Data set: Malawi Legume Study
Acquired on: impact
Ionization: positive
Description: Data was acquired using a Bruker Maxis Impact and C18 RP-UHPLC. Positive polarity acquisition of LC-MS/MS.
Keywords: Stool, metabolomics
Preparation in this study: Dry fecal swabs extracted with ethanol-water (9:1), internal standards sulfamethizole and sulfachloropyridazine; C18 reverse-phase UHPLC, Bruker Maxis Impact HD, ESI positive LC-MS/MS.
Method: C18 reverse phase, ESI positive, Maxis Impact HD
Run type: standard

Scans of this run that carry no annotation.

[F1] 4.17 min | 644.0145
strong (>30%): 644.0121
medium (5-30%): 602.0237 641.0105
weak (<5%): 203.9991 206.9772 339.9994 349.0047 353.9634 371.9722 449.5330 452.8703 499.9970 517.9940 545.0914 582.0181 586.7167 601.9021 603.0262 622.0357 623.0725 641.5150 642.0051

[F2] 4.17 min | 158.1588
strong (>30%): 158.1582
medium (5-30%): 74.9371 102.0957 125.0260 128.9568 146.0851 147.9668

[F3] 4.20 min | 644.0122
strong (>30%): 644.0114
medium (5-30%): 188.9215 224.9399 247.9378 271.1336 374.8219 411.0558 435.9838 479.9791 496.8998 507.9176 558.5764 602.0228 603.9582 641.0052
weak (<5%): 125.9942 361.0913 490.1089 571.5095 582.1024 582.9932 599.0294

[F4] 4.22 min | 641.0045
strong (>30%): 602.0298 641.0087
medium (5-30%): 140.0169 186.9671 206.9327 245.9391 298.0858 309.9527 321.8976 364.8567 397.4454 462.9085 483.5185 502.8053 516.7880 517.9885 534.8297 562.0057 572.9814 582.0069 584.2247 603.0244

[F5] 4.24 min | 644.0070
strong (>30%): 644.0135
medium (5-30%): 602.0172 640.9990 641.5061
weak (<5%): 167.8338 250.9426 255.1254 332.0352 431.0248 486.9802 497.9763 520.0129 532.9822 539.9980 548.4803 551.8015 562.0073 582.0118 607.9636 640.9391 641.1355 641.2255

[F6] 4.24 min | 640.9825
strong (>30%): 85.1189 204.9797 210.9210 212.9148 225.9296 228.9756 229.0332 243.9348 304.8309 380.0846 441.9876 485.0376 488.4097 506.2794 521.9859 545.8140 569.0086 582.0163 602.0287 622.0320 637.8755 637.9801

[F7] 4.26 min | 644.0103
strong (>30%): 644.0101
medium (5-30%): 267.9344 384.7336 557.9348 558.6786 602.0205 622.0328 641.0074 641.5115
weak (<5%): 115.9563 116.0327 257.1505 290.0098 521.9935 544.4727 557.4218 566.4581 593.3567 603.0101 615.3008 617.1243 631.0408

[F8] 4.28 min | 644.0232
strong (>30%): 602.0160 641.0041 641.5012
medium (5-30%): 86.1008 125.9977 131.0064 139.1391 196.9580 220.0335 250.9820 255.9310 269.9441 289.9512 350.9642 469.3332 517.9993 521.4154 532.4409 562.7742 599.9316 624.7697 627.3853

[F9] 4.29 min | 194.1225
strong (>30%): 194.1206
medium (5-30%): 86.9827 99.8634 99.9915 110.0654 135.0478 142.9768 170.9851 176.9932
weak (<5%): 89.0653 94.9862 127.1190

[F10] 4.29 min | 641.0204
strong (>30%): 131.0047 160.9767 198.9496 205.9625 281.0632 314.0341 378.9539 401.1245 440.9062 451.0280 459.9812 495.9189 499.4131 518.9993 531.4285 578.8214 579.4619 593.0786 595.9848 597.9638 602.0245 612.4799

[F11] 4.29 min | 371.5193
strong (>30%): 229.9210 234.9430 245.9426 247.9303 285.9515 328.9925 329.9612 332.9318 339.0046 349.0062 350.0042 351.0093 358.0114 360.0085
medium (5-30%): 206.9732 228.9124 243.9382 247.0878 327.9629 341.9469 342.8950

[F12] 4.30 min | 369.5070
strong (>30%): 163.0294 165.0594 228.9756 229.9188 243.9398 247.9308 265.0508 267.9501 285.9527 296.7145 311.3882 318.9941 328.1073 338.7135 339.0086 339.3941 341.2405 347.7041 352.9804 355.9540 358.0067 360.0099

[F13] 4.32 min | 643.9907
strong (>30%): 602.0274 641.0042
medium (5-30%): 151.9879 226.0222 315.0092 380.2004 384.1161 469.1005 473.7961 503.9177 517.9987 539.9930 560.0585 581.9677 596.0772 598.8013 603.0188 622.0204 622.9639 630.4786 637.9769 641.4999

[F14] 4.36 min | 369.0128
strong (>30%): 185.0073 188.9194 227.9350 229.9258 246.9255 247.9409 254.9207 269.9440 285.9457 290.9205 307.9936 308.7168 328.9970 339.2644 342.9201 346.0232 347.9970 349.0074 358.0135 359.0165 360.0123 369.0146

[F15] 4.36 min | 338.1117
strong (>30%): 338.1108
medium (5-30%): 136.9359 219.0140 254.8835 254.9145 270.9398 275.1171 295.1182 296.1527 312.9688 319.1120 321.2027 328.9193 331.2300 332.1267

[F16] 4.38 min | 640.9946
strong (>30%): 602.0202 641.0035
medium (5-30%): 82.9501 162.9199 188.0457 188.9604 203.1105 303.9343 377.9721 395.0106 412.7771 439.2755 468.8901 485.0738 534.9586 564.9374 577.9109 590.9315 591.2787 597.8988 617.9875 638.0045

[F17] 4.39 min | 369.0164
strong (>30%): 138.9912 243.9364 247.9357 270.7991 288.9311 297.9911 349.0077 360.0071
medium (5-30%): 180.9311 229.9236 245.9372 268.9671 329.9452 333.9951 338.9647 341.0121 347.6956 348.3559 348.7079 350.0060 353.9444 363.2680

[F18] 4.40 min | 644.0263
strong (>30%): 602.0225 640.9971 641.5012
medium (5-30%): 99.9713 215.0003 219.0397 224.9241 290.9341 356.9948 358.8833 370.2140 425.3725 438.4274 490.9309 522.0039 559.9602 581.7798 581.9343 582.5335 584.8063 590.4478 642.0061

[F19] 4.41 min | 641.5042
strong (>30%): 227.9370 262.1529 272.9417 291.0718 371.9709 393.8973 573.7650 580.1105 602.0092 603.0465 641.4969
medium (5-30%): 204.9783 241.0734 244.9317 262.9296 264.9062 279.9369 393.0151 413.1891 622.0342 626.3462 637.9900

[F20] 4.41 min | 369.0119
strong (>30%): 196.9697 222.9659 230.9696 244.9269 247.9339 264.9656 271.9355 273.8700 290.0159 298.6753 299.9867 307.9963 311.8367 332.9380 337.7471 337.9979 342.8508 348.8047 358.0159 360.0019 367.1879 369.0109

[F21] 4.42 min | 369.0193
strong (>30%): 244.9448 247.9287 308.0006 348.0025 349.0067 360.0162
medium (5-30%): 120.0510 148.1019 175.1518 181.0074 251.9462 291.0226 313.9512 318.0079 322.9566 327.3899 328.9996 333.4137 340.2501 347.0899 349.9230

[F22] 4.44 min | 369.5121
strong (>30%): 212.9172 247.9354 331.9594 338.9962 340.0069 348.7152 358.0019 358.9632 360.0183
medium (5-30%): 154.9933 165.9090 196.9190 214.8916 269.9404 291.9338 297.9652 299.1138 309.9477 317.2911 329.0050 348.0052 357.4060

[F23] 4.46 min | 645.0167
strong (>30%): 641.5052 645.0126
medium (5-30%): 187.0659 259.1268 272.9423 305.0734 313.2749 344.9603 438.2455 472.0638 474.9370 520.0120 523.4180 528.2551 529.0336 529.1819 561.9959 563.0077 579.3606 602.0176 642.9813 643.1838

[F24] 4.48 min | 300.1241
strong (>30%): 268.0988
medium (5-30%): 184.1151 212.1093 269.1016 286.1103

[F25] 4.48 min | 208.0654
strong (>30%): 84.9668 162.0088 184.1152 208.0640
medium (5-30%): 102.9827 103.9791 125.9924 144.0029 145.9977 158.9869 168.0881 181.0945 183.1083 183.9643

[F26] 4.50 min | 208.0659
strong (>30%): 208.0662
medium (5-30%): 98.9802 124.0956 144.0020 149.0895 162.0145 167.0099 184.1138 204.8510 206.0668

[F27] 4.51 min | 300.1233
strong (>30%): 268.0979
medium (5-30%): 184.1154 212.1092 269.1012 286.1081

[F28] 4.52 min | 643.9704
strong (>30%): 602.0208 640.9606 641.0090 641.5083
medium (5-30%): 222.9743 229.9568 251.9624 254.0896 288.9330 310.9430 314.1355 331.9966 348.7909 370.1683 428.5169 452.3768 566.9562 601.8020 601.9232 603.0271 604.0232 619.9534

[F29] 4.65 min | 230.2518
strong (>30%): 230.2500
medium (5-30%): 84.9664 97.9958 178.1185 197.1018 206.9391 225.0137
weak (<5%): 173.9666

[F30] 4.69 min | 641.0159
strong (>30%): 602.0281 641.0122
medium (5-30%): 204.9795 243.9391 257.0412 284.9441 334.9740 361.1883 361.9312 384.0127 475.9332 497.4610 498.8460 527.8947 545.3111 567.8884 570.7707 577.7499 582.0065 608.5587 622.0480 638.4108

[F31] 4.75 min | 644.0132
strong (>30%): 644.0085
medium (5-30%): 204.9068 232.8950 294.0906 297.9843 453.9141 563.0297 568.9335 582.0154 587.6942 602.0250 641.0014 641.5199
weak (<5%): 98.9934 228.9246 284.9692 350.0630 476.8341 602.5108 619.0192 639.8955 641.4673

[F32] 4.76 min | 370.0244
strong (>30%): 246.9292 247.9315 288.9892 313.9438 317.2015 349.0085 355.9549 358.0074
medium (5-30%): 229.9270 234.9118 254.9189 283.9549 284.8678 297.9927 309.0017 329.2010 348.0067 355.6542

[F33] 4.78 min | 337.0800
strong (>30%): 143.0191 173.0137 198.9738 223.0178 239.8200 252.0135 255.0869 258.9222 262.1137 269.1023 271.1227 279.3349 288.9865 289.9360 290.0472 294.8941 310.9275 312.9084 313.1925 317.0880 319.2354 331.2220

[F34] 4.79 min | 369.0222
strong (>30%): 152.9408 182.9765 184.9899 243.9397 245.9522 247.9295 251.9324 252.9275 283.1223 297.9953 313.8518 322.1268 331.9483 338.0016 340.9836 343.2850 347.0970 348.7810 349.0076 355.9668 356.3965 358.0196

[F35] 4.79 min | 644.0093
strong (>30%): 644.0134
medium (5-30%): 518.0022 602.0276 622.0338 641.0078 641.5132
weak (<5%): 170.9706 254.9269 286.7592 290.0198 332.9401 387.9846 516.0128 539.8889 540.0031 548.6136 561.3635 588.2639 591.9885 596.0199 603.0325 617.0040

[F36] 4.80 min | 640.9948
strong (>30%): 274.9346 420.9221 602.0209
medium (5-30%): 233.0728 267.0941 356.0165 420.2132 427.3214 472.9963 473.0612 475.8564 499.9848 529.1271 533.8961 538.2849 574.1345 583.1259 601.9553 605.0402 621.6108 633.3734 635.0858

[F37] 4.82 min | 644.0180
strong (>30%): 644.0106
medium (5-30%): 641.0006 641.5107
weak (<5%): 170.8663 231.0978 255.9234 260.9138 275.9958 291.0028 328.8832 334.2209 371.9805 376.3973 417.0765 495.5220 513.5103 563.0021 574.9397 582.0140 602.0207 614.5431 641.9468

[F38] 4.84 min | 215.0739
strong (>30%): 85.0038 131.9284 150.9037 177.0670 178.9353 181.2243 184.0957 184.1185 203.1081 204.0632 206.0689 212.1073 215.0712
medium (5-30%): 81.0792 133.9321 151.9425 152.8962 167.9596 180.0233

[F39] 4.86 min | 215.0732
strong (>30%): 184.1159 204.0707 212.1084 215.0735
medium (5-30%): 90.9519 103.0151 190.0487 203.7620 206.0667
weak (<5%): 84.9652 85.1093 114.0669 117.0032 152.0276 185.1184 196.1339 197.0636 198.7821 200.8993 203.7879 211.0621 211.2113

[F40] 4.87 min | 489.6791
strong (>30%): 268.0992 342.1190 489.6801
medium (5-30%): 184.1155 212.1100 269.1018 280.0659 298.0767 314.0875 316.0872 319.0990 328.1039 333.1150 334.0985 343.1212 388.1085
weak (<5%): 286.1099 317.0901 335.1010

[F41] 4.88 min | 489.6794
strong (>30%): 268.0982 342.1187 489.6795
medium (5-30%): 184.1153 212.1093 269.1016 298.0773 314.0872 316.0871 319.0991 328.1029 333.1144 334.0987 388.1061
weak (<5%): 280.0664 286.1076 317.0899 335.1022 343.1225 487.0593

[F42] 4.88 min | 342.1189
strong (>30%): 268.0981 333.1140 342.1199
medium (5-30%): 184.1166 212.1084 269.1032 280.0661 298.0760 299.0821 316.0865 319.0985 327.0743 328.1061 334.1003 339.2491
weak (<5%): 113.0907 286.1015 305.0743 309.1025 316.0358 336.8283 340.1172

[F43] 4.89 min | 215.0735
strong (>30%): 204.0678 215.0737
medium (5-30%): 184.1144 185.1167 206.0721 212.1099
weak (<5%): 85.0019 113.9676 124.9958 151.0374 154.0692 157.0317 174.9494 180.8763 189.1777 196.1437 197.1124 200.1234 203.0514 205.0651

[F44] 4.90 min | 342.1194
strong (>30%): 268.1037 269.1027 342.1194
medium (5-30%): 76.0283 165.0121 184.1125 212.1073 232.9234 233.1295 240.2357 258.0816 295.1653 298.0750 314.0764 316.0935 319.8381 333.1154 333.3687 333.8127 334.0935 334.3026 337.1045

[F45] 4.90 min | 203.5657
strong (>30%): 121.0194 140.0460 163.0074 181.0264 184.0528 184.1154 184.2257 184.8560 193.0093
medium (5-30%): 117.9591 174.1825

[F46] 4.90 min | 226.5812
strong (>30%): 204.0656 215.0743
medium (5-30%): 113.9711 131.9818 135.0123 157.0287 184.1161 185.1146 190.0547 192.9982 195.2433 199.0652 200.0079 202.8974 206.0297 206.0714 212.1052 214.0542 216.0733 221.1529 224.0477 224.0831

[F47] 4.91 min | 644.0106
strong (>30%): 336.1218 644.0127
medium (5-30%): 268.0941 602.0171 640.9968
weak (<5%): 622.0239

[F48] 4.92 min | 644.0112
strong (>30%): 644.0140
medium (5-30%): 336.1180 602.0152 641.0027 641.5052
weak (<5%): 177.0362 236.9338 266.9370 334.1125 341.9979 357.9579 413.7175 417.9744 501.9896 550.9263 556.8748 593.9843 595.0881 598.2704 600.9723 621.1956 622.0301

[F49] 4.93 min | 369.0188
strong (>30%): 243.9398 247.9354 285.9576 360.0101
medium (5-30%): 168.0177 183.9569 232.9297 245.9390 258.2359 265.9601 271.9301 279.2832 284.9721 296.9373 332.9372 338.6854 338.9984 339.7614 346.2163 350.6716 351.1772 357.9766

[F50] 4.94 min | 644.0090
strong (>30%): 644.0136
medium (5-30%): 142.0775 177.0335 336.0962 336.1218 602.0174 622.0105 641.0010 641.4960
weak (<5%): 99.9960 118.0073 224.9619 271.0543 455.3855 455.9867 463.0987 468.0049 582.0286 608.4728 610.0855 612.1658 640.9401

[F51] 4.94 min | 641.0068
strong (>30%): 168.0098 602.0156 641.0076
medium (5-30%): 128.9980 169.0821 237.0286 288.9092 307.9716 328.0036 344.9002 413.0776 423.0703 494.8769 499.6690 536.8011 540.0000 549.9969 553.4269 582.0119 621.6237 622.0287 627.4772

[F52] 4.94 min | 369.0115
strong (>30%): 115.9645 137.0431 212.9110 223.9390 247.9323 254.9264 261.9944 269.9088 276.9888 285.9507 289.9438 297.9946 301.0157 313.9444 320.7857 331.9520 340.0042 348.4201 349.0063 353.1885 360.0019 367.3367

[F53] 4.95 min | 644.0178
strong (>30%): 336.1198 582.0266 602.0248 641.0018
medium (5-30%): 147.0366 171.0084 185.1785 187.2260 206.0985 216.8893 269.1120 305.9004 462.4093 477.9808 540.0004 562.0146 599.5184 601.6619 612.5986 621.0602 641.2980 641.5321

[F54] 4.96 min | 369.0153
strong (>30%): 167.9471 204.9779 207.9465 207.9660 209.9823 246.9260 267.9349 286.9948 298.9916 311.9459 318.7489 320.0110 329.2349 329.7200 330.0062 335.2570 348.9141 349.0060 359.8395 360.0118 362.3737
medium (5-30%): 290.9284

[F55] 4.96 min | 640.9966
strong (>30%): 140.9482 271.0431 289.9138 309.9462 355.0792 376.9493 380.8217 387.8862 400.8277 415.0273 416.9379 474.2755 514.7756 540.1895 541.9902 543.0687 550.9610 562.0231 593.0052 602.0123 614.1412 630.9921

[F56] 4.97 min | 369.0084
strong (>30%): 311.9527 338.0090 339.0182 349.0046
medium (5-30%): 119.0578 120.9796 202.9363 204.9701 227.9649 243.8858 246.9221 262.8806 267.9191 313.9482 319.7052 330.0060 333.8530 348.0092 350.0084 351.2351 351.7392 358.0160

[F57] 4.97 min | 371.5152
strong (>30%): 76.9780 138.9925 271.9330 288.9904 296.9387 328.0024 339.0125 340.0176 348.0096 348.6919 348.7255 349.0105 350.0085 350.9800 358.1534 360.0068 369.0139
medium (5-30%): 235.0255 245.9413 247.9337 307.7146 357.1723

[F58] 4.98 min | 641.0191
strong (>30%): 99.0793 168.9763 220.0447 229.9218 231.1560 246.9272 288.9174 311.2552 334.3864 390.8908 411.8977 428.7406 457.9330 506.0752 518.0178 519.0765 526.7594 538.2977 560.9205 602.0182 604.0236 618.4821

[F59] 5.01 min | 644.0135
strong (>30%): 644.0089
medium (5-30%): 118.0030 265.0099 556.0346 582.0118 602.0258 622.0162 637.7961 640.9968 641.5112
weak (<5%): 99.9977 261.0696 264.0042 317.0635 394.0473 519.0294 520.0872 529.3691 594.5401 601.8669 609.3183 611.3127

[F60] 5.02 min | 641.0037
strong (>30%): 602.0298 622.0206 641.0035
medium (5-30%): 149.0637 187.9734 202.9289 351.0230 365.0154 413.4348 432.8310 481.9111 520.9446 522.0131 544.8641 556.5163 587.8585 596.0590 601.0699 601.9417 603.0217 617.9465 629.5581
